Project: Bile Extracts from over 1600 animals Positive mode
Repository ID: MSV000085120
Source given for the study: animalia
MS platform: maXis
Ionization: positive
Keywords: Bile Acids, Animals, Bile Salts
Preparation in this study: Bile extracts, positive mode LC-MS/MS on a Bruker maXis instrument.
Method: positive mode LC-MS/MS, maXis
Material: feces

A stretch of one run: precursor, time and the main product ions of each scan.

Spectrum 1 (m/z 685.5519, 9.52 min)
{"peak_mz": [121.054, 121.105, 123.117, 147.120, 149.126, 151.092, 161.138, 189.156, 193.121, 205.121, 217.174, 257.113, 284.272, 311.175, 331.157, 432.320, 447.367, 517.377, 615.460, 651.553, 667.561, 668.484, 682.464, 682.530, 682.572, 683.412, 683.533, 685.551],
 "rel_int": [4.5, 4.8, 2.9, 4.3, 3.0, 2.9, 3.0, 3.7, 3.4, 6.3, 2.9, 3.4, 2.9, 3.1, 3.4, 3.0, 4.4, 3.9, 3.7, 3.3, 3.2, 3.3, 5.8, 13.0, 8.3, 5.4, 38.9, 100.0]}

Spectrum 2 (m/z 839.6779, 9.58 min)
{"peak_mz": [158.967, 165.089, 192.052, 193.045, 201.164, 236.158, 259.175, 261.142, 333.199, 365.142, 393.272, 394.216, 396.289, 531.395, 569.385, 771.626, 790.545, 791.584, 808.575, 819.671, 820.655, 835.532, 835.632, 836.500, 836.624, 837.486, 837.671, 839.687],
 "rel_int": [2.9, 3.5, 6.3, 2.9, 3.5, 3.3, 4.2, 3.8, 3.6, 3.2, 3.8, 2.9, 3.3, 4.1, 3.9, 2.9, 3.1, 3.3, 3.3, 3.4, 3.6, 4.4, 9.4, 4.8, 14.2, 8.1, 84.0, 100.0]}

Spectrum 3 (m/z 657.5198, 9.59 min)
{"peak_mz": [165.088, 177.090, 201.116, 211.118, 215.134, 227.140, 233.151, 234.140, 285.177, 286.193, 327.203, 353.239, 354.246, 369.266, 399.298, 421.296, 426.303, 435.327, 489.354, 557.436, 591.413, 639.515, 640.521, 642.522, 654.490, 655.371, 655.511, 657.519],
 "rel_int": [1.2, 1.3, 1.2, 1.3, 1.3, 2.3, 3.0, 1.2, 4.0, 1.8, 1.4, 3.4, 1.2, 1.7, 1.5, 1.2, 1.2, 1.4, 1.8, 1.6, 1.2, 6.2, 1.9, 1.5, 2.5, 1.2, 13.6, 100.0]}

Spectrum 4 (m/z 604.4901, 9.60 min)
{"peak_mz": [98.053, 102.039, 110.106, 124.109, 130.059, 132.098, 134.104, 142.937, 150.096, 207.107, 249.142, 304.221, 308.236, 323.194, 330.174, 339.153, 348.243, 361.287, 362.257, 363.276, 539.480, 554.457, 601.457, 601.494, 601.548, 602.422, 602.493, 604.489],
 "rel_int": [4.6, 3.9, 4.0, 3.8, 4.1, 21.5, 4.2, 8.7, 3.7, 4.2, 4.5, 4.0, 3.8, 4.7, 4.2, 4.1, 4.1, 5.2, 11.3, 5.8, 3.9, 4.1, 11.6, 10.5, 5.6, 6.1, 9.8, 100.0]}

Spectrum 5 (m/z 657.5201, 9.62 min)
{"peak_mz": [107.077, 109.102, 135.115, 163.068, 183.092, 201.125, 215.132, 227.127, 229.095, 229.150, 233.128, 283.194, 285.177, 301.188, 301.218, 313.217, 317.192, 367.263, 437.323, 557.409, 588.535, 639.499, 640.475, 654.490, 654.564, 655.439, 655.505, 657.519],
 "rel_int": [1.4, 1.4, 1.3, 1.1, 1.1, 1.8, 1.3, 1.6, 2.5, 1.1, 1.3, 1.7, 6.3, 1.2, 2.2, 1.6, 1.2, 1.2, 1.2, 1.9, 2.2, 3.3, 2.1, 2.4, 1.1, 3.3, 11.3, 100.0]}

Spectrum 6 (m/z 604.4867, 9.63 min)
{"peak_mz": [121.099, 132.099, 135.120, 136.023, 142.941, 149.132, 164.902, 193.179, 197.081, 202.172, 207.172, 241.207, 249.147, 301.185, 314.284, 323.257, 348.264, 362.234, 362.277, 377.206, 439.279, 587.492, 588.440, 601.462, 601.512, 602.417, 602.504, 604.492],
 "rel_int": [3.2, 6.9, 3.5, 3.2, 6.4, 4.3, 3.3, 3.3, 3.1, 3.6, 2.9, 2.9, 6.2, 3.0, 2.8, 3.9, 3.4, 4.2, 7.7, 2.9, 3.2, 3.5, 3.1, 3.9, 5.1, 4.3, 6.7, 100.0]}

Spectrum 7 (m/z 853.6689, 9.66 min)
{"peak_mz": [133.103, 147.114, 184.074, 191.109, 195.130, 197.114, 200.077, 233.150, 329.213, 343.218, 381.270, 396.257, 449.336, 532.388, 671.551, 683.458, 720.634, 821.573, 835.661, 836.629, 837.670, 849.583, 849.621, 850.624, 850.699, 851.603, 851.649, 853.664],
 "rel_int": [9.1, 8.6, 8.5, 10.4, 7.5, 8.8, 8.0, 8.2, 9.9, 9.0, 13.7, 7.5, 7.5, 9.0, 9.7, 8.0, 7.6, 7.8, 14.0, 10.1, 19.8, 16.6, 24.1, 20.3, 11.0, 41.3, 48.4, 100.0]}

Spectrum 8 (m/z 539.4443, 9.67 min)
{"peak_mz": [109.096, 135.119, 142.939, 145.105, 252.265, 254.276, 256.265, 257.272, 266.283, 267.289, 270.273, 282.280, 283.141, 283.203, 284.207, 284.291, 285.296, 298.311, 300.286, 302.303, 495.418, 496.387, 504.510, 522.518, 523.485, 523.532, 537.412, 539.444],
 "rel_int": [5.0, 8.0, 4.9, 5.6, 4.8, 4.4, 22.2, 4.9, 35.7, 5.2, 6.2, 7.8, 6.5, 100.0, 22.7, 57.4, 10.6, 5.0, 4.6, 11.4, 5.0, 4.6, 4.4, 26.4, 8.0, 26.0, 6.9, 42.3]}

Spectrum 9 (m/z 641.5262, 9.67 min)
{"peak_mz": [119.087, 123.120, 135.115, 161.128, 163.130, 165.092, 169.078, 177.166, 201.163, 212.126, 215.122, 217.147, 283.255, 311.276, 311.302, 349.282, 356.376, 362.240, 363.241, 383.252, 574.514, 575.511, 576.520, 625.482, 638.483, 638.540, 639.515, 641.527],
 "rel_int": [3.5, 1.9, 2.6, 2.6, 2.2, 3.0, 2.2, 3.5, 2.6, 2.6, 2.2, 2.1, 3.0, 3.0, 4.0, 2.0, 1.9, 2.4, 1.9, 2.2, 7.7, 5.4, 1.9, 1.7, 1.9, 3.6, 14.5, 100.0]}

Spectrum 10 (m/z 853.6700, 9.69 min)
{"peak_mz": [135.122, 176.119, 201.168, 203.181, 261.158, 283.203, 313.212, 315.234, 317.213, 343.222, 396.293, 397.275, 412.252, 545.451, 585.424, 599.431, 720.629, 783.557, 835.642, 837.678, 849.594, 850.601, 850.656, 851.508, 851.546, 851.610, 851.652, 853.664],
 "rel_int": [8.0, 9.6, 14.1, 8.1, 8.1, 8.4, 13.0, 8.1, 8.3, 8.0, 8.0, 11.1, 8.0, 8.3, 10.2, 8.7, 9.2, 8.2, 18.2, 12.7, 12.5, 31.3, 8.9, 10.3, 15.4, 26.1, 49.2, 100.0]}

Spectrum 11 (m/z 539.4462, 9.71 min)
{"peak_mz": [135.115, 142.936, 174.136, 204.182, 243.097, 256.266, 266.284, 283.203, 284.182, 284.213, 284.292, 285.295, 287.199, 302.303, 303.318, 452.359, 471.358, 481.353, 496.397, 500.389, 504.504, 522.513, 522.538, 524.508, 536.512, 537.294, 537.427, 539.438],
 "rel_int": [8.1, 10.1, 5.9, 5.9, 5.9, 11.7, 22.8, 100.0, 5.9, 12.4, 33.0, 7.8, 6.8, 5.8, 7.0, 5.4, 6.5, 5.5, 5.7, 8.6, 6.0, 9.4, 10.8, 5.6, 6.5, 11.0, 5.6, 51.8]}

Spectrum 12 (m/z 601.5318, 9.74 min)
{"peak_mz": [95.084, 107.086, 109.098, 121.103, 133.105, 135.112, 137.127, 147.117, 149.133, 161.134, 163.149, 172.100, 175.148, 177.057, 177.165, 187.143, 189.161, 201.170, 203.175, 215.182, 217.192, 226.217, 227.186, 241.194, 249.125, 362.261, 532.458, 599.498],
 "rel_int": [43.0, 96.6, 47.1, 59.8, 74.0, 66.3, 44.0, 73.7, 100.0, 46.4, 52.9, 45.8, 38.7, 81.7, 37.8, 47.1, 84.8, 64.4, 61.3, 60.7, 81.1, 45.2, 43.7, 54.8, 46.1, 93.8, 41.5, 70.6]}
